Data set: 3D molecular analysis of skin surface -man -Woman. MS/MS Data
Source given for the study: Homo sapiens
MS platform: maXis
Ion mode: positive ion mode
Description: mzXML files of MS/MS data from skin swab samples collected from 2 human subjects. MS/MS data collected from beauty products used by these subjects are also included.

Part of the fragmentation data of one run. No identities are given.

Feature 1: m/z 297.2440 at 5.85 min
97.026 5
111.080 7
127.110 6
160.135 6
189.157 8
240.240 8
257.243 10
277.209 6
295.251 9
297.241 100

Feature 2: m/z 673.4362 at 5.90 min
299.247 9
377.194 8
399.176 100
399.248 11
400.176 20
529.101 8
591.402 36
591.454 10
592.406 15
592.462 10

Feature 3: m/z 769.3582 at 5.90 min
225.154 16
296.297 28
297.241 21
331.215 17
399.179 100
400.182 20
415.150 18
433.158 53
434.162 17
769.349 72

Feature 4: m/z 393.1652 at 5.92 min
213.111 30
223.136 32
225.157 30
243.160 60
243.171 43
298.236 34
313.206 47
356.787 34
377.205 31
393.163 100

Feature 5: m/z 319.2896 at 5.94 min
97.102 12
107.069 11
113.128 8
127.148 20
133.085 41
134.088 10
151.013 8
151.096 100
169.196 27
171.206 8

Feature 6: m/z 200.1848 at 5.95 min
100.071 14
114.089 20
142.120 16
156.132 16
156.154 8
184.171 18
200.183 100

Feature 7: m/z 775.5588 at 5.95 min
296.293 22
341.265 100
342.275 10
375.252 9
399.360 13
421.223 82
421.341 25
422.225 19
423.225 9
443.213 7

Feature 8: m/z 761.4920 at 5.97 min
142.939 6
341.265 33
341.348 5
342.271 9
363.250 5
443.203 100
443.287 5
444.206 29
445.203 14
761.483 8

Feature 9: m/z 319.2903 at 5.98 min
107.068 9
113.130 7
127.149 4
133.084 44
134.086 8
151.095 100
152.096 12
169.194 14
213.220 8
214.227 4

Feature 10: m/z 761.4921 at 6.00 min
142.939 13
339.256 10
341.268 30
342.264 15
343.296 6
368.300 7
443.204 100
444.212 21
445.216 11
759.369 13

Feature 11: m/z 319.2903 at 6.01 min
107.070 27
127.146 17
133.083 33
151.094 100
152.100 12
170.194 10
213.221 22
242.162 10
243.114 10
273.257 10

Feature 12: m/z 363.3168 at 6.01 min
133.085 28
134.082 10
151.095 15
177.112 16
195.122 100
196.130 17
213.220 11
257.243 7
258.249 9
258.267 9
